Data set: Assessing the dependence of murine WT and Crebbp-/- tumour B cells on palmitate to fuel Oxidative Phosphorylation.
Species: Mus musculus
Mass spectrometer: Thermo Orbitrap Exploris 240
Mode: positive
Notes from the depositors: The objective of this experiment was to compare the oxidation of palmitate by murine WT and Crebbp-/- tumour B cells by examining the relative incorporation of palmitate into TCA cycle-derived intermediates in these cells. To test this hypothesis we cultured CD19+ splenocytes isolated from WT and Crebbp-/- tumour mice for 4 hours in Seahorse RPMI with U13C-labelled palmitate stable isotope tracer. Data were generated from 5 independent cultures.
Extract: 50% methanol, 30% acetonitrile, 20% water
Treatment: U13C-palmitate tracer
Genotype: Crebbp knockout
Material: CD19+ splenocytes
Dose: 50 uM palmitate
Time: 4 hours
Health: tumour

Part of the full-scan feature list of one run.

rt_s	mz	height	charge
83	719.579	1.6e6	-
84	415.212	6.1e7	1
84	281.138	2.2e6	1
85	742.637	3.4e6	-
85	813.685	2.7e6	-
85	716.612	1.6e6	-
86	685.578	3.6e6	-
88	524.371	2.8e7	1
88	814.688	1.7e6	1
89	100.076	5.8e6	-
89	522.356	2.7e6	1
90	510.356	2.3e6	1
90	482.361	1.3e6	1
91	496.340	3.9e7	1
91	400.342	5.2e6	1
91	416.396	2.1e6	-
93	100.076	5.9e6	-
93	344.228	1.4e6	-
94	343.296	3.0e6	1
94	239.139	1.8e6	1
94	300.202	1.5e6	-
95	114.091	3.3e6	-
96	185.097	3.2e6	1
96	194.118	2.6e6	-
96	95.061	2.5e6	-
97	171.113	1.4e7	1
98	104.071	6.2e6	-
98	186.124	1.7e6	1
99	194.085	3.5e6	1
100	212.095	1.6e8	-
100	194.118	2.7e6	-
101	234.077	9.0e6	-
101	369.352	3.4e6	1
103	213.098	1.3e7	1
103	214.091	7.6e6	-
105	423.183	4.4e6	-
106	112.087	4.7e6	1
106	95.061	3.2e6	-
106	315.159	1.3e6	1
107	445.165	4.0e6	1
